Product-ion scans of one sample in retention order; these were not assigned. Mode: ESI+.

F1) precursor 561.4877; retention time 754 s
561.4903 100
559.5062 19
131.0840 9
544.4734 8
308.2808 5
193.1574 5
95.0837 5
177.1275 5
321.2782 5
543.4836 5
307.2636 4
163.1171 4
435.3419 4
197.1285 4
245.1880 4
149.0547 4
293.2484 4
414.1790 4

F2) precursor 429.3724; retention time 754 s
429.3740 100
165.0911 33
177.0927 9
163.1113 7
149.0950 6
205.1198 5
191.1083 3
219.1430 3
166.0940 3
289.2159 3
167.0675 2
81.0686 2
184.0712 2
135.0787 2
427.2668 2
247.1695 2
411.3571 2
373.3128 2

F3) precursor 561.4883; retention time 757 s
561.4887 100
543.4830 15
559.5126 15
559.4665 14
81.0682 11
559.4309 11
559.3443 9
96.0878 9
392.1921 8
295.1573 7
263.0738 7
184.0704 7
132.0727 7
180.1824 6
401.3875 6
419.3749 6
307.2580 5
418.3499 5

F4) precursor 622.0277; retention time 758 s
622.0289 100
540.0059 15
619.4907 12
620.4894 9
413.9737 7
475.9896 6
331.9524 5
558.0063 5
619.5903 5
289.9402 5
185.0279 5
184.9825 4
463.3888 4
240.2345 4
369.3456 4
95.0848 4
252.1434 4
339.2422 4

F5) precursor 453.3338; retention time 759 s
453.3335 100
187.0353 42
451.2076 9
436.3336 9
436.3847 7
433.4157 7
428.6974 7
215.0538 6
250.9982 6
144.9966 6
244.0685 6
381.7909 6
206.9146 6
80.9474 6
391.2871 6
423.4004 5
187.0116 5
412.8573 5

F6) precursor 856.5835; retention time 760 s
184.0731 100
856.5918 57
673.5212 19
124.9993 18
146.9835 17
674.5183 11
305.9745 10
852.4445 9
725.5491 8
853.5416 7
854.5932 7
306.9836 6
853.4681 6
854.7007 5
543.5247 5
319.1790 5
712.5547 5
193.1564 5

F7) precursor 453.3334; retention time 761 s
453.3354 100
187.0372 26
188.0380 3
125.1353 3
451.2931 2
84.0525 2
319.1057 2
451.2282 2
225.0088 2
327.3029 2
436.2505 2
172.9735 2
211.1979 2
429.2278 2
272.1443 2
268.0887 2
296.1310 2
212.2454 2

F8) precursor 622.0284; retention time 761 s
622.0318 100
619.4971 15
267.9402 15
620.5000 10
343.2295 7
247.9320 7
289.9523 7
619.4003 6
99.0298 6
184.0731 5
619.3602 5
620.4542 5
311.2996 5
227.9367 5
236.2354 5
311.9452 5
540.0092 5
339.2531 5

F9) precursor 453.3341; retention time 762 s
453.3345 100
187.0371 58
188.0401 10
205.0530 5
451.2285 3

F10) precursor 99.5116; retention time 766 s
97.0091 100
88.0037 22
98.0067 9
96.9422 9
78.9996 8
97.0907 7

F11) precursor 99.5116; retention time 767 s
88.0035 100
97.0085 60
79.0016 19
98.0055 16

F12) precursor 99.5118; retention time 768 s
97.0085 100
88.0020 84
98.0096 39
79.9992 22
88.9993 13

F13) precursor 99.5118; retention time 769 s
97.0089 100
83.9951 38
88.0047 26
80.9397 10
92.9445 8
80.0008 7
78.9972 7

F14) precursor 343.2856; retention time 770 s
184.0730 100
264.2692 52
341.1531 16
142.8702 13
265.2620 12
341.2488 11
341.3624 10
79.0547 9
256.2683 9
95.0823 9
266.2831 9
307.2308 9
125.0026 9
86.0961 8
236.2292 8
241.1166 8
304.1391 7
151.0746 7

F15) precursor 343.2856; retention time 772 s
264.2676 100
184.0727 83
125.0000 26
160.0498 14
279.9034 14
341.2689 12
239.2696 12
254.0981 12
301.0698 11
233.2229 10
281.0433 10
185.0721 10
159.0465 9
341.2430 9
281.1196 9
181.9141 9
109.0987 9
205.1205 9

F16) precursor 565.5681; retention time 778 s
310.3094 100
282.2780 83
565.5684 77
283.2832 35
281.2906 27
562.4921 21
311.3154 15
309.3257 14
327.3354 14
299.3031 12
284.2847 5
563.4940 5
312.3167 4

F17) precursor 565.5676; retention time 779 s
310.3116 100
282.2793 97
565.5676 83
311.3146 19
281.2952 18
283.2838 16
309.3300 16
562.4914 14
299.3046 12
327.3333 10
300.3104 4

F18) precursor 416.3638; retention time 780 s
416.3652 100
151.0758 79
191.1068 23
150.0670 19
152.0775 14
205.1218 8
177.0943 7
235.0381 7
122.0696 5
403.0625 5
95.0861 5
153.9910 4
205.1985 4
90.9766 4
176.1167 4
320.1694 4
344.6841 4
337.1676 4

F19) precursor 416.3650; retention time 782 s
416.3669 100
151.0735 56
191.1077 39
152.0831 19
337.1628 18
198.9973 16
414.2448 15
215.0305 14
150.0678 13
184.0755 13
411.9714 11
120.0884 11
208.0957 10
110.1047 10
155.0135 10
203.0921 10
86.0963 9
191.0713 9

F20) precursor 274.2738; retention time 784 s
274.2756 100
106.0847 13
257.2771 8
151.0396 7
216.1075 6
208.9154 6
139.1120 6
258.0063 4
249.9816 4
149.0925 4
272.2549 4
248.1001 4
251.0652 4
175.1135 3
251.9091 3
189.0010 3

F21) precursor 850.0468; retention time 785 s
808.0010 100
184.0725 51
850.0417 25
675.9805 14
248.9136 10
563.9711 10
543.9690 9
809.0212 9
245.9374 8
451.9584 8
212.9117 6
167.9370 6
185.0713 6
236.9532 6
299.0665 6
146.9823 5
123.1151 5
807.9255 5

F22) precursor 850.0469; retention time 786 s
808.0044 100
184.0726 75
675.9902 17
850.0453 16
305.9842 11
185.0721 11
809.0062 10
847.6467 10
109.1005 9
232.9205 9
124.9991 8
86.0952 7
846.6961 7
104.1087 6
248.9178 6
846.6516 6
175.9916 6
371.1020 6

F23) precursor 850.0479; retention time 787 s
808.0010 100
184.0729 32
850.0471 17
809.0045 13
675.9819 10
371.1020 10
305.9740 10
266.9952 8
146.9853 8
443.3465 8
846.6652 7
847.6955 7
355.0688 7
262.2510 7
611.5031 7
285.0083 7
846.6206 7
334.2092 6

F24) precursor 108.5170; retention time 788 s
108.5168 100
99.5086 37
92.0463 31
100.5097 26
105.6935 16

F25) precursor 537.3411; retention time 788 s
537.3368 100
535.4017 8
535.2188 8
489.8126 7
82.9461 7
110.0981 6
535.4510 6
282.2778 6
284.8226 5
205.0492 5
170.0570 5
365.1861 5
491.8149 5
237.1208 5
294.1783 5
455.3161 5
256.8228 5
534.3903 5

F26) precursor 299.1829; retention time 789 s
299.1829 100
113.0959 8
162.9041 8
97.1004 7
101.0620 7
253.1744 7
224.0963 6
233.9026 6
138.0649 5
254.9058 5
254.2647 5
129.0675 4
297.2401 4
279.2288 4
251.9077 3
297.1696 3
235.8729 3

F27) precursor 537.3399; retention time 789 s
537.3412 100
282.2812 16
534.3907 15
125.0831 7
489.8122 7
490.8079 6
300.3087 6
535.3318 6
284.2968 6
199.0940 6
201.0451 5
197.8966 5
525.8007 5
471.8083 5
535.2888 5
220.0819 4
90.9746 4
314.8255 4

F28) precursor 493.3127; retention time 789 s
493.3113 100
209.0794 14
266.2859 10
142.0593 10
422.7265 9
153.1727 9
479.2539 9
489.7853 9
334.8214 8
491.1781 8
369.1390 8
229.0955 8
489.8177 8
198.9978 7
332.8218 7
491.2856 7
415.8086 7
471.7933 7

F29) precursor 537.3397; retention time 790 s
537.3401 100
489.8073 17
282.2839 15
534.4030 15
274.7995 11
426.7919 10
501.4718 8
281.2914 8
125.1323 8
371.0994 8
269.2541 7
425.2155 6
134.9823 6
287.1503 6
135.1213 6
299.3053 6
147.1237 6
501.3934 6

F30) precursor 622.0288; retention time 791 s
622.0275 100
227.9260 8
477.9835 8
289.9426 7
539.9993 6
185.0081 6
190.9023 5
243.9384 5
245.9348 5
619.4078 4
620.4971 4
167.9366 4
274.9305 4
101.0561 4
228.9085 4
414.4077 4
223.1485 4
181.0814 3

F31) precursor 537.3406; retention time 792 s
537.3403 100
282.2818 13
489.8071 10
318.7919 10
268.9850 5
283.2832 5
190.9013 5
535.2925 5
109.0984 5
237.0944 5
274.7974 5
115.9643 4
153.1635 4
125.1369 4
191.0662 4
291.1489 4
232.0351 4
471.3691 4

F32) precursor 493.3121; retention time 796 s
493.3143 100
187.0353 10
99.0774 5
323.1905 4
187.8688 4
269.1591 4
177.1669 4
116.9752 4
453.3255 4
199.0353 4
296.1175 4
389.1849 4
467.9657 4
322.2479 4
334.7933 4
363.1530 4
318.7883 3
345.1656 3

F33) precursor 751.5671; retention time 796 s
184.0733 100
751.5680 16
568.5109 9
86.0960 5
609.5258 4

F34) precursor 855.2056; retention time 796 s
855.2093 100
355.0699 19
184.0733 17
371.1009 15
372.0997 15
356.0677 14
285.0131 13
357.0681 13
359.0277 13
373.0995 11
446.1147 10
223.0626 9
445.1187 8
146.9811 8
225.0402 8
282.0545 8
281.0492 8
851.5020 8

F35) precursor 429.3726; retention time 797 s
429.3746 100
165.0904 49
205.1187 16
163.1096 13
191.1058 11
166.0965 7
121.1000 6
137.0945 6
219.1373 6
417.2877 6
90.9783 5
123.1178 5
316.2530 5
193.0736 5
224.0587 5
411.2920 5
167.0653 5
427.2310 5

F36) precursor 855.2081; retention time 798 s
855.2062 100
355.0686 43
371.0990 23
356.0689 21
285.0097 21
372.1024 19
281.0470 18
305.9815 18
357.0691 16
266.9980 15
299.0631 14
300.0566 11
223.0645 11
373.1027 11
852.5079 10
225.0450 9
361.0293 9
341.0150 8

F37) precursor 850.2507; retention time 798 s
355.0688 100
371.1013 90
808.0063 77
285.0107 60
299.0610 59
356.0759 46
184.0731 41
341.0170 36
429.0894 36
225.0440 34
445.1257 32
372.0966 30
360.0324 28
223.0612 25
342.0229 24
281.0527 24
305.9771 23
446.1247 23

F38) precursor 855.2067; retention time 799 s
855.2070 100
305.9819 63
184.0739 36
86.0948 28
851.5122 28
852.5005 22
359.0353 21
225.0385 20
356.0614 19
852.5416 18
371.1040 18
146.9780 18
286.0045 14
274.8568 13
808.9615 13
851.5818 13
299.0667 12
217.1232 12

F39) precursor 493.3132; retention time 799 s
493.3116 100
318.7909 16
291.2421 8
237.2128 8
453.3425 7
403.2433 7
339.1573 7
476.4857 7
151.1139 6
277.1911 6
426.7925 6
141.0855 6
77.0014 6
180.9989 6
195.0667 6
226.0413 6
474.3741 6
240.1268 5

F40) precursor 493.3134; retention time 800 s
493.3116 100
491.3115 19
318.7893 14
381.8011 12
453.3385 11
362.9872 9
253.1543 8
95.0494 7
293.1389 7
489.8050 7
408.7716 6
491.2675 6
419.1558 6
470.0004 6
82.9425 6
83.0210 6
187.9630 6
449.2043 6

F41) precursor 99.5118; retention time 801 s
88.0038 100
97.0082 95
89.0010 19

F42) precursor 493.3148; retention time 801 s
493.3107 100
457.1029 9
107.9644 8
453.7982 8
172.9814 8
164.1488 7
191.1786 6
80.9446 6
90.9794 6
489.8111 6
163.0720 6
298.8428 6
473.7873 6
135.1164 5
274.8080 5
353.0350 5
305.2383 5
426.8020 5

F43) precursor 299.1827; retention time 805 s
299.1825 100
267.0266 15
211.1714 11
256.0241 11
90.9826 9
297.2998 9
279.9022 9
133.9316 8
235.1186 8
259.0581 8
184.0729 8
237.0595 8
240.2344 8
251.9603 7
292.9360 7
159.1201 6
283.1534 6
254.1728 3

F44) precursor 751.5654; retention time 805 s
184.0732 100
751.5618 12
609.5233 10
124.9979 9
568.5078 8
610.5267 6
185.0726 5

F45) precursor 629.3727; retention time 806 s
629.3721 100
626.3978 23
627.4003 13
610.2538 7
225.0461 6
238.0440 6
126.0608 5
187.0553 5
626.4695 5
627.2696 5
625.4053 5
283.1162 5
190.9087 5
141.0441 4
247.2391 4
323.0628 4
359.0209 4
515.2616 4

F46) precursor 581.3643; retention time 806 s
581.3602 100
546.5101 14
80.9466 11
284.8289 8
245.0725 7
190.8829 7
133.0636 7
107.0811 7
198.1866 7
540.5424 7
232.0899 6
111.1143 6
280.2706 6
518.4886 6
205.0825 6
528.1215 6
568.2185 6
171.0629 6

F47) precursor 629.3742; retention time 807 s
629.3742 100
626.3934 13
235.1349 13
627.2878 9
295.1606 6
82.0279 5
626.3388 5
625.3853 5
199.0994 5
265.2703 5
627.4875 5
627.4207 5
173.9946 4
216.9928 4
226.9548 4
397.2808 4
287.0007 4
351.1974 4

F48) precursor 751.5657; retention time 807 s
184.0737 100
609.5218 12
568.5073 12
751.5754 9
124.9980 8
569.5059 7
361.2709 6
747.5110 5
748.5269 5

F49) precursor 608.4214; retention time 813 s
608.4200 100
606.3385 4
515.5096 3
606.4823 3
266.1227 3
310.3102 3
187.0281 3
584.0231 3
606.2087 3
573.5550 3
309.1177 3
367.1427 3
604.4086 2
109.0965 2
274.9522 2
587.5709 2
564.9813 2
164.0828 2

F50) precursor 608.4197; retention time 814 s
608.4219 100
605.5616 4
379.1963 3
373.1212 3
390.4013 3
523.0358 3
588.4568 3
432.8736 3
237.0749 2
446.1159 2
361.8625 2
428.3769 2
166.0985 2
265.2641 2
271.1167 2
121.0995 2
283.2755 2
587.4708 2

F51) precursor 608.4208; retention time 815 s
608.4204 100
293.1416 4
264.2681 4
606.4704 3
129.0740 3
80.9461 3
605.4430 3
265.0804 3
403.3165 3
119.0882 3
237.2356 3
218.0640 2
605.5642 2
333.2406 2
591.5699 2
149.0427 2
597.7976 2
406.4780 2

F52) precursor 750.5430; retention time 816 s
361.2751 100
750.5463 67
390.2761 53
184.0731 53
609.5262 38
362.2781 32
747.5122 28
387.2918 20
746.5085 14
484.2859 14
610.5284 13
292.3025 13
748.5197 12
391.2785 12
692.4977 9
121.0999 8
364.2585 7
119.0853 7

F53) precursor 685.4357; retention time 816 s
685.4371 100
101.0712 11
271.1593 6
369.3471 6
184.0706 5
683.5336 5
430.0919 4
624.2691 4
370.3526 4
682.4958 3
181.0687 3
184.0005 3
385.7407 3
254.1940 3
337.1163 3
90.9751 3
101.0568 3
617.5273 3

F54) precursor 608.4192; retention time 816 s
608.4211 100
109.1005 17
606.5428 14
343.1922 13
161.0999 12
263.2596 11
265.1309 10
605.6018 10
163.1497 10
587.2023 10
606.4478 10
276.7884 10
184.0969 9
181.0803 9
255.2565 9
98.9168 8
149.0921 8
236.9619 8

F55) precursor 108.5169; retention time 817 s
108.5163 100
82.0646 46
81.0452 43

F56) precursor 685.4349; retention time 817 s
685.4371 100
369.3505 7
184.0765 3
668.6160 3
161.0177 3
683.3600 3
114.0636 3
429.2815 3
478.4009 2
80.0213 2
163.1486 2
190.8688 2
377.2253 2
411.1441 2
682.3689 2
630.4410 2
156.1147 2
223.0943 2

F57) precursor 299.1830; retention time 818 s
299.1850 100
139.0620 13
258.9148 12
143.1060 11
158.9915 11
275.9169 11
115.9585 10
257.1440 10
133.0381 10
95.0820 10
228.8945 9
167.9903 8
182.0943 7
256.9627 7
221.1882 5
263.1062 4

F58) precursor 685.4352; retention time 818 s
685.4368 100
184.0668 6
369.3574 6
209.0808 5
139.0389 4
670.3527 4
265.8297 3
613.5802 3
644.5010 3
295.0886 3
114.8670 3
297.2226 3
421.1981 3
353.1607 3
682.2123 3
454.3316 2
522.2662 2
113.0948 2

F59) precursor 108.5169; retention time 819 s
106.0190 100
82.0649 83
85.0384 27

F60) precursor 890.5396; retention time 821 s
890.5410 100
649.5187 63
305.9840 38
146.9814 26
773.5100 26
832.5800 25
775.5089 21
650.5178 20
184.0752 18
774.5270 15
193.0293 14
833.6196 14
306.9806 14
647.5120 14
203.1208 13
306.3829 13
887.5362 13
262.0484 13

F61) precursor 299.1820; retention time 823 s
299.1838 100
183.1848 10
157.0322 8
253.1737 6
262.2231 6
297.2954 6
123.0401 5
135.1122 5
170.8573 5
267.3271 5
184.8905 5
297.2448 5
99.0460 5
162.9057 4
265.9019 4
268.1060 4
233.9005 4
207.0903 4

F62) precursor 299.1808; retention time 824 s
299.1825 100
253.1807 16
214.0982 11
214.0618 9
297.1489 8
242.0751 8
216.1309 7
280.2357 7
132.0998 7
119.9939 7
142.9639 6
282.0112 6
255.2848 5
83.0826 5
283.2747 4
237.1515 4
281.2297 4

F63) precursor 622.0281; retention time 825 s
622.0276 100
182.9670 21
602.6014 15
219.1752 14
540.0002 13
620.4852 11
245.9401 10
264.2753 10
212.9248 10
331.9536 9
262.2629 8
557.9869 8
618.8598 7
381.2068 7
123.9380 6
185.9791 6
217.1196 6
510.3011 6

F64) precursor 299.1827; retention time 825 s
299.1824 100
293.9915 9
297.1343 8
238.1142 7
95.0894 7
279.2223 7
259.0768 7
116.9722 6
155.1444 6
297.1734 6
253.1748 4

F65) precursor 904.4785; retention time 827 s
305.9774 100
832.5861 80
146.9838 61
904.4884 60
833.5828 59
526.3302 36
650.5223 34
900.5364 34
900.6002 31
778.5402 29
181.0242 29
219.1742 27
774.5108 26
267.0082 24
649.5101 24
834.5969 23
185.0589 23
902.4930 23

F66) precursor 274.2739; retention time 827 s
274.2750 100
125.0732 8
256.2599 6
138.9397 6
215.9776 5
95.0503 5
254.0950 5
190.0484 5
190.9071 5
257.0769 4
118.0847 3
245.1098 3
259.9874 2

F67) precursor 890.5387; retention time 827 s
890.5376 100
649.5125 84
146.9821 60
832.5801 58
305.9850 40
650.5075 29
833.5893 28
86.0979 23
774.5178 22
627.5306 20
773.5170 18
226.1148 17
630.5536 16
853.4669 16
725.5723 16
445.2224 14
775.5088 14
219.0508 12

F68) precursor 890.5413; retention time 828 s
649.5212 100
146.9829 93
890.5490 88
650.5200 55
184.0718 42
773.5057 40
832.5847 31
834.6070 22
167.0586 21
305.9855 18
888.6637 17
774.5090 15
149.0421 14
752.5801 14
651.4969 14
178.0673 13
181.0243 12
86.0950 12

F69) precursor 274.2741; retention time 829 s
274.2746 100
80.9480 13
107.9654 10
125.0868 9
210.9058 8
202.0951 7
256.2614 7
237.0101 7
232.0556 7
84.0625 6
87.9738 6
173.9254 6
116.9716 6
188.0949 6
233.9528 5
153.9344 4
172.9050 4
230.2396 4

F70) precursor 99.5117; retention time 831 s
88.0055 100
78.9988 71
97.0106 70
98.0085 60

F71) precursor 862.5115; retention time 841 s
146.9815 100
862.5145 40
675.5298 30
804.5401 28
832.5447 22
860.6687 20
622.4776 18
116.0707 18
246.0317 17
305.9771 16
676.5245 15
859.5858 15
621.4773 14
858.5965 14
208.9819 13
425.2106 13
184.0725 13
805.6600 13

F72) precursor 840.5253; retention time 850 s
184.0730 100
840.5244 27
836.6055 17
837.6169 15
146.9807 15
723.4969 13
86.0956 12
185.0800 10
782.5746 9
838.6318 8
599.4936 8
124.9974 6
577.5287 5
184.0485 5
184.2186 5
186.0734 5
783.5533 5
121.1058 5

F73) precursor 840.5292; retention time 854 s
184.0743 100
146.9829 36
840.5243 36
836.6081 23
782.5654 23
577.5273 18
86.0957 18
837.6025 14
599.5004 14
185.0810 13
838.5117 8
724.5040 8
781.5065 7
838.6285 7
124.9958 7
778.5377 7
267.1194 6
837.5034 6

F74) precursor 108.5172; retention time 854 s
108.0849 100

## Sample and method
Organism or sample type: Homo sapiens
Acquired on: maXis 4G
Study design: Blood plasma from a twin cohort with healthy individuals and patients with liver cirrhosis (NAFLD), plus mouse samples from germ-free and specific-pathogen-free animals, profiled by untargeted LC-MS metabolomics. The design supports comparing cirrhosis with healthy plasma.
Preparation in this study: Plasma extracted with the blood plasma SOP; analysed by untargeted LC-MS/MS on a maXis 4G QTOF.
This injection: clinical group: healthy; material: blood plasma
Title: Nobel twin study blood plasma
